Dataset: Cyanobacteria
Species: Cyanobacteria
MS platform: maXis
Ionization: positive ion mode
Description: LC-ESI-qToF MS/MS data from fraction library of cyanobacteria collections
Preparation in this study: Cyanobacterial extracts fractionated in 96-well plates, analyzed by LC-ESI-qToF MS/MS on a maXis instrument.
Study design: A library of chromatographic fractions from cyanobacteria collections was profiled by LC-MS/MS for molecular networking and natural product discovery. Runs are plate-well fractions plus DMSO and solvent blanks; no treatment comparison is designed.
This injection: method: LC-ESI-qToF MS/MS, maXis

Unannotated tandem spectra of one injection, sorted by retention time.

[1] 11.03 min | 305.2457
strong (>30%): 59.9366 81.9241 158.8641 162.1362 164.1210 168.0470 180.1059 185.1261 211.1867 231.0838 247.1304 248.1230 259.2497 261.0502 303.1284 303.1909 303.2409
medium (5-30%): 254.2261

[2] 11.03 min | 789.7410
strong (>30%): 149.1047 179.1458 226.9518 267.1358 273.1534 300.9803 313.2727 477.2410 515.9023 534.2754 539.3205 583.8729 709.3823 711.4104 721.3880 785.5115 786.5335 787.5206
medium (5-30%): 129.9870 311.9302 317.1389 405.8264 448.8130 497.3054 507.3240 589.8405 722.4786 785.6738

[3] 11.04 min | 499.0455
strong (>30%): 226.9498 455.3130 456.3184
medium (5-30%): 158.9659 281.8576 362.9298 430.9126 457.3161 495.5610 497.2397 497.3266
weak (<5%): 212.9688 222.9741 227.9607 244.9643 255.2858 307.2214 329.1786 333.1218 388.8474 429.1795 434.8438 455.4430 456.4372 456.8156 459.0170 471.2429 496.3452

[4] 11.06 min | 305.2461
strong (>30%): 305.2426
weak (<5%): 54.0370 153.1339 160.1313 200.1575 207.2296 220.0488 238.9799 254.2988 259.2864 266.1985 266.2933 303.1901 303.2342

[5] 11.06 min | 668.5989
strong (>30%): 668.5914
medium (5-30%): 227.0111 312.3824 363.0321 431.0415 474.3680 475.3729
weak (<5%): 159.0069 161.1033 167.0760 198.0879 239.1553 240.2738 244.0178 269.1882 279.2769 314.2847 343.3087 395.9807 463.3414 476.3703 544.4877 632.6055 635.0986 665.6323 666.1218 666.6435 666.8098

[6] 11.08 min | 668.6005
strong (>30%): 161.1030 185.0932 227.0089 239.1549 273.2188 283.3458 301.2624 311.3840 312.3838 314.2743 324.3694 333.0866 355.3478 363.0275 375.2965 394.0183 410.4132 415.4317 420.3420 431.0462 450.4814 474.3673 475.3679 619.6008 625.5595 647.6469 666.6556
medium (5-30%): 128.9901

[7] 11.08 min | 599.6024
strong (>30%): 599.5953
medium (5-30%): 98.0618 107.9954 137.0918 159.0093 173.1335 227.0121 228.2670 230.2648 233.0788 239.2257 279.2709 293.7964 306.9259 311.2153 342.3169 343.3210 349.2903 363.0324 375.3543 380.0419 426.4557 431.0305 492.6805 511.4302 596.5500 596.6561 597.4921

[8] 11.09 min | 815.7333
strong (>30%): 747.7105 748.7144
medium (5-30%): 469.4046 470.4123 519.4340 749.7171 769.6979 815.7441
weak (<5%): 203.1074 255.1877 259.1461 299.1556 323.2856 369.2719 455.4382 494.7145 509.4128 521.4324 681.5994 740.5162 750.7264 770.6934 771.7030 798.7688 811.7194 811.7717 812.7259 813.7847

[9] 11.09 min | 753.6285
strong (>30%): 709.5779 710.5798 711.5788 712.5787
medium (5-30%): 471.4149 693.5513 695.5466 713.5811 749.7170 750.7261
weak (<5%): 470.4058 489.3070 520.4424 521.4502 523.4581 631.5934 653.5069 655.4940 683.6144 694.5453 696.5498 697.5382 710.4300 710.7061 713.6518 714.5869 751.6266 751.7308

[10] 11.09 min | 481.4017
strong (>30%): 441.4214 481.3949
medium (5-30%): 95.1144 99.0099 135.1487 149.0599 151.1870 191.2324 195.1964 242.9988 247.2800 265.2838 293.2623 324.3335 333.4026 382.7041 393.4378 410.4213 415.1235 442.4236 448.5237 457.4863 476.7805 478.5226 479.3521 479.3914 479.4521 479.5744

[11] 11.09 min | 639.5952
strong (>30%): 121.0560 122.1313 171.1100 232.9604 237.2874 271.0488 283.3472 297.1796 309.3643 312.3538 334.3190 351.2705 352.3418 363.3454 391.2973 401.3363 469.3314 472.3282 504.4603 514.5087 517.5240 569.4706 575.4520 591.7349 606.5725 637.1254 637.4951 637.5546

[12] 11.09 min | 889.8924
strong (>30%): 455.4386 456.4428 887.8112
medium (5-30%): 436.4051 549.4017 591.4188 592.4221 608.4315 609.4415 610.4444 886.8390
weak (<5%): 173.1518 225.2045 329.2613 457.4382 469.4549 470.4549 503.3928 521.3994 531.3939 550.4081 551.4062 588.3945 611.4535 747.7065 749.7274 885.7371 887.9152

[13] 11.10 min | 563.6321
strong (>30%): 261.2923 285.3206 335.3504 545.6086 563.6266
medium (5-30%): 123.1517 151.1503 151.1902 159.0145 163.1937 178.2109 185.1121 187.1982 212.2626 239.1580 243.2766 280.1937 286.3209 318.3510 336.3524 353.3651 363.0297 431.0381 455.4452 546.6107 561.4711 561.5486 561.7427

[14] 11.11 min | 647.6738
strong (>30%): 335.2220 336.2330 645.4748
medium (5-30%): 127.0836 139.0696 221.1260 230.9626 243.1457 271.0624 313.2679 324.1042 337.2221 349.1702 389.2043 391.2392 415.1143 428.7242 465.3864 476.3144 479.3417 521.2626 561.4272 566.3034 602.5010 644.4562 644.9490 645.3897 645.5583

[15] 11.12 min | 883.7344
strong (>30%): 455.3148 747.5031 748.5044
medium (5-30%): 441.3011 456.3159 469.2783 549.2474 591.2618 609.2705 610.2716 749.5078
weak (<5%): 313.2176 323.2021 335.2678 439.5060 447.2895 470.2795 519.2953 520.2960 525.3683 531.2413 548.2449 550.2477 559.2306 592.2750 608.2639 641.8601 750.5070

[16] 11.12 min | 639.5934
strong (>30%): 213.1749 225.1841 228.9530 237.1330 244.1427 259.1214 265.2300 275.1989 283.2636 285.2651 305.2434 313.2770 313.3162 315.1045 331.1806 342.2224 357.1988 359.1612 469.2362 469.3224 499.3686 543.5474 583.5072 591.5085 597.4962 636.5091 637.3523 637.4346

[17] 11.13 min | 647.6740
strong (>30%): 644.4592 645.4686
medium (5-30%): 107.0907 121.1003 159.1401 180.1380 189.1574 216.8748 239.2398 243.9594 290.1863 307.1586 313.2719 335.2193 349.1741 379.9100 387.2011 389.2202 391.2411 442.2987 448.1093 478.3231 508.5663 517.3443 524.3840 591.4159 644.6034 645.3754

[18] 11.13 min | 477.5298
strong (>30%): 279.1912 290.1829 459.2797
medium (5-30%): 98.9864 121.0270 141.1305 141.1588 149.0221 171.1409 172.0637 269.1364 272.1480 275.1614 289.1805 298.1516 304.1946 331.0948 346.2096 359.1798 363.1845 412.2330 435.1966 441.2949 459.4050 475.0983 475.1516 475.3901 475.8024

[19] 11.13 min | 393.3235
strong (>30%): 149.0256 153.9914 156.9937 158.9689 167.0348 261.1145 287.1167 325.1979 391.1989 391.2634

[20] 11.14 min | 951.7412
strong (>30%): 747.5023 748.5015
medium (5-30%): 155.0872 190.1411 217.1064 226.9525 227.1952 241.0715 259.0824 285.1006 299.0675 323.2059 441.2985 469.2764 509.2714 519.4091 559.2864 559.3260 560.2999 676.4534 749.5046 769.4808 770.4722 771.4978 815.4866 905.4573 906.4703 948.6165

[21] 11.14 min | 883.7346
strong (>30%): 455.3136 747.5020 748.5070
medium (5-30%): 438.5011 441.3020 456.3193 469.2778 470.2798 519.2881 531.2415 549.2474 591.2575 608.2585 609.2684 749.5078
weak (<5%): 323.2166 447.2926 469.3333 470.3190 536.2519 550.2563 577.2518 592.2610 610.2777 750.5137 751.5287 865.6160 879.6938

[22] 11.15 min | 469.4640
strong (>30%): 104.0402 116.0485 125.1459 172.1169 177.1402 206.9940 226.9524 239.1587 251.2508 264.9314 265.9576 289.8127 329.1706 336.9232 374.2175 392.2319 398.2329 402.2096 425.1586 427.2874 466.3130 466.8225 467.2321 467.2621 467.3091 467.3692 467.4034 467.8268

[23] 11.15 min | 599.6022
strong (>30%): 158.9616 203.0537 227.9570 245.1536 248.2070 274.1533 279.1924 294.9410 332.9502 343.2309 362.9293 430.9157 596.3793 597.3925 597.4576
medium (5-30%): 134.0146 150.1338 159.1120 260.2303 282.2043 282.6992 344.2343 348.1773 380.2929 396.9117 421.8377 467.4051 594.1185

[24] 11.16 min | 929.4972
strong (>30%): 215.0874 226.9457 281.2024 285.0057 297.0865 342.0191 344.0203 355.0705 356.0749 357.0624 361.0266 371.1049 405.0920 441.2894 446.1175 470.3306 495.5729 508.5917 522.3431 544.2933 589.3121 655.2007 747.4866 877.2261 926.5531 926.6053 927.4719 927.6163

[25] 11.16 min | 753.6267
strong (>30%): 709.3792 710.3838 711.3796
medium (5-30%): 693.3481 712.3818 713.3841 749.5051 751.5112
weak (<5%): 471.2813 487.1737 653.3141 694.3468 695.3601 696.3416 711.4985 714.3735 750.3978 750.5087 751.4049

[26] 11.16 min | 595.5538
strong (>30%): 497.2793 593.3536
medium (5-30%): 127.0743 226.9512 237.0555 252.8799 256.9155 257.0462 279.1947 294.9435 320.8696 362.9171 371.2825 392.9455 393.0560 436.7575 441.2098 463.1730 492.5565 498.2872 498.3630 499.2805 509.2984 525.2876 526.2907 584.3810 592.4726 593.6435

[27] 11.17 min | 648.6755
strong (>30%): 158.9615 211.0517 213.0699 226.9511 230.9893 335.2179 362.9294 391.2670 408.2802 436.2817 627.4706 645.4698 646.4807
medium (5-30%): 169.0617 201.0709 341.1696 379.9076 442.3141 472.9320 474.0968 475.1024 508.3674 513.9774 566.3163 630.4412 645.3351 646.6581 646.9502

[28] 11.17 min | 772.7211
strong (>30%): 226.9521 313.2732 497.3067 498.3069 566.8870
medium (5-30%): 133.0902 158.9645 163.0720 177.0978 243.0793 257.2473 314.2778 352.8376 362.9185 366.9854 430.9144 475.3252 498.8987 499.3142 513.3279 515.2648 515.3723 516.2670 591.4968 768.5558 769.5392 769.5799 770.4203

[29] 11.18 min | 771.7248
strong (>30%): 226.9478 430.9134 497.3057 498.3043 498.8970
medium (5-30%): 158.9617 294.9392 313.2732 362.9255 457.3107 470.8041 487.4370 495.2925 496.2805 499.3186 515.2588 516.2608 519.2845 566.8840 590.4824 591.4941 592.5017 702.8653 767.5120 768.5507 769.4315 769.4960 769.5393

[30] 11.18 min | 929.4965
strong (>30%): 147.0659 200.9434 268.0053 271.0905 281.0460 286.0135 297.0781 341.0145 355.0653 356.0628 357.0626 358.0599 359.0371 362.0284 371.0972 372.1021 393.2442 431.0973 432.0880 445.1227 446.1151 447.1139 469.3330 521.1396 726.0088 925.5661 927.5634 927.6214

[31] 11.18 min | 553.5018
strong (>30%): 497.2771 498.2781 551.3504
medium (5-30%): 441.2137 499.2829 550.6215 551.6313
weak (<5%): 172.0653 200.9462 206.2012 210.0208 254.0523 264.1765 280.8914 287.1521 299.1849 313.1597 345.1865 371.2201 442.2164 488.7822 498.3660 508.5353 508.5696 539.3184 551.4439 551.5151 551.8196

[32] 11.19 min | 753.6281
strong (>30%): 709.3768 710.3809 711.3761 712.3781
medium (5-30%): 693.3450
weak (<5%): 226.9488 307.2235 653.3171 654.3201 694.3506 695.3472 711.4691 713.3806 714.3857 749.5077 751.5140

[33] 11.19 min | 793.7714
strong (>30%): 205.1111 215.0635 226.9566 283.0867 335.2653 336.2578 394.2037 431.0943 433.2080 441.3342 454.4048 497.3122 513.3625 527.7766 537.3108 657.1504 709.3661 710.4020 711.3753 712.3858 725.8372 727.4479 728.4808 737.9762 745.5795 787.8292 790.4357 791.5369

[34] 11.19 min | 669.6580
strong (>30%): 136.1125 226.9551 265.9583 283.2621 284.2675 667.3989 667.4797
medium (5-30%): 137.1140 158.9599 191.0988 198.9569 223.1214 272.2351 309.2788 315.1912 362.9267 401.9331 419.2657 430.9167 455.2535 533.4188 537.9120 541.3896 542.3901 595.3494 600.4532 606.3823 656.3708

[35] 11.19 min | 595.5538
strong (>30%): 497.2763 525.2896 553.3369
medium (5-30%): 122.0969 147.1208 150.1309 158.9607 223.2076 226.9472 280.2181 281.9362 288.0058 303.1422 321.8711 355.0828 362.9227 388.8505 403.2347 429.9672 441.2133 442.2208 498.2768 526.2902 527.9183 531.3206 557.4146 562.7925 587.4185

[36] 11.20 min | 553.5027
strong (>30%): 497.3930 550.7586 551.4857
medium (5-30%): 123.1353 140.1365 187.1348 189.2040 199.1305 207.1743 257.2119 279.2564 299.2835 352.9878 371.3121 377.4459 387.3144 417.3302 441.3187 442.3300 487.0870 498.4002 508.6565 511.5067 544.5139 550.4613 551.4049 551.7606 551.9648

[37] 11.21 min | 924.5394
strong (>30%): 299.1352 355.1540 356.1580 357.1507 371.1897 372.1919 429.1898 445.2235 446.2230 922.2219
medium (5-30%): 221.1333 223.1140 267.0561 281.1179 286.0714 297.1539 341.0983 342.0992 359.1086 373.1797 374.1860 389.2044 430.1914 447.2233 889.4430 921.6981 921.7965 922.7942

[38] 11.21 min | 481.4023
strong (>30%): 441.4002
medium (5-30%): 149.0590 171.0843 184.9335 207.2230 225.2304 244.0036 247.2691 289.2475 291.2953 326.9587 341.2828 345.2463 397.3777 414.0154 419.4794 442.4019 442.4431 448.5419 464.4904 478.3556 478.3904 478.4427 478.5341 479.3689 479.5050

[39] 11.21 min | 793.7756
strong (>30%): 174.1643 206.1473 209.0835 227.0035 227.2629 230.0887 239.2937 295.2896 319.2944 320.9449 337.2361 345.3092 367.3042 368.8275 436.4940 459.2940 497.4211 537.4310 661.6100 690.7006 709.5422 711.5366 712.5334 724.6750 727.6313 746.6591 751.5768 792.1221

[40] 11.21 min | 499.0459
strong (>30%): 227.0032
medium (5-30%): 97.1256 123.1286 139.1089 149.1319 159.0037 163.1204 177.1685 197.1026 203.1722 215.0358 226.7502 275.1906 275.2302 314.9022 363.0085 376.1788 455.2385 455.4234 456.4306 457.2321 463.3871 473.5322 483.5273 495.6936 496.4422 496.6517 497.4746

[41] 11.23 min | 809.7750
strong (>30%): 497.4269 498.4332 553.4276 679.5984
medium (5-30%): 145.1374 227.0061 291.2553 305.2560 313.3394 335.3000 336.3059 363.0158 366.2380 402.0324 431.0119 475.4293 521.4078 612.0540 645.6225 654.0424 673.0500 675.0759 680.6023 719.7407 742.0543 747.6827 798.2184 807.7086

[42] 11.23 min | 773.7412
strong (>30%): 227.0038 495.4109 771.6685
medium (5-30%): 122.1236 130.0174 131.1135 133.0851 150.1654 159.0036 237.2759 293.2694 313.3440 348.2674 363.0094 431.0099 470.4508 473.1827 475.0547 496.4159 497.4265 519.4146 567.0223 573.6108 579.6559 582.6688 591.6516 636.5616 771.8198

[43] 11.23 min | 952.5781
strong (>30%): 171.1186 173.1185 178.0574 226.0860 227.0067 227.2485 357.1510 359.1415 372.1917 380.0029 393.1729 429.1944 433.1757 469.4337 506.5602 507.2159 507.5416 508.6980 538.7353 541.2473 542.2503 543.2485 543.4941 544.2565 565.4470 813.9537 848.2830 950.7643

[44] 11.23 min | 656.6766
strong (>30%): 154.1189 348.3327 349.3318
medium (5-30%): 132.1340 153.0879 173.1944 184.9376 214.2083 235.1550 275.2276 283.3288 299.3428 321.3737 338.2720 343.3050 350.3465 383.3387 415.3010 452.2342 460.4517 519.4964 628.0148 653.5604 653.7015 654.5311 654.5729 654.6404 655.0811

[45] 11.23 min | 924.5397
strong (>30%): 299.1305 355.1537 371.1901
medium (5-30%): 147.0960 223.1162 267.0591 281.1163 285.0778 286.0721 341.0989 342.0953 356.1535 357.1500 359.1140 360.1118 372.1877 373.1813 430.1862 431.1783 441.4001 445.2236 446.2289 521.2576 611.4203 921.7847 921.8807 922.2206 922.7805

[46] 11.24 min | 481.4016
strong (>30%): 200.1461 205.2003 441.3979 443.4161 479.3105 479.5130
medium (5-30%): 149.0562 195.2161 201.1242 212.2642 221.1875 235.2618 264.9877 267.3347 312.1650 315.2386 345.1696 353.2093 385.2112 417.4207 442.4109 445.4170 461.5540 465.5087 478.4004

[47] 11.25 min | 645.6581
strong (>30%): 436.2823 518.3940 519.3641 559.3959 560.3970 599.4274 627.4589
medium (5-30%): 281.1325 407.2774 408.2793 421.2986 437.2851 463.3434 469.3518 517.3871 520.3734 531.3864 535.4031 550.3774 557.4150 558.4280 561.4002 598.4200 600.4326 601.4412 628.4574 629.4651 643.4050

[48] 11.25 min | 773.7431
strong (>30%): 495.2919 519.2903 771.4867
medium (5-30%): 127.0385 158.9683 226.9525 237.2169 311.2525 312.2634 326.2745 329.0858 415.1946 430.9097 473.3030 496.2950 497.2979 498.8988 502.9625 520.2924 566.9039 636.4100 681.6058
weak (<5%): 83.8678 122.0973 145.0533 420.2415 593.5224 740.4348

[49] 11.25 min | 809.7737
strong (>30%): 145.0503 239.2470 313.2738 335.2147 335.2441 497.3091 498.3103 499.3174 553.2955 679.4382 807.5383
medium (5-30%): 109.0639 109.1055 129.9912 226.9413 290.1415 325.2402 366.1361 458.3298 469.9194 470.3395 535.2512 545.4780 554.8497 610.9202 629.4795 648.5356 674.4814

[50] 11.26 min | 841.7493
strong (>30%): 773.5166 774.5212
medium (5-30%): 122.1013 165.1240 173.0147 226.9511 227.9541 259.0733 294.9393 301.2118 430.9049 432.9196 495.2943 519.2932 520.2943 559.2972 566.8936 567.9041 634.8798 686.3309 720.8039 771.4899 775.5171 795.4962 796.5051 797.4969 838.6359 839.7834

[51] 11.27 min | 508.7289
strong (>30%): 469.3276
medium (5-30%): 155.0695 169.0825 171.0989 184.8929 215.0875 226.9612 255.0278 256.2605 270.1552 280.0259 282.3315 287.3183 317.6557 327.3445 437.2341 438.2311 439.1533 441.2924 442.3034 462.3172 464.3774 470.3293 470.8203 479.2625 492.2477 506.3319 507.2274
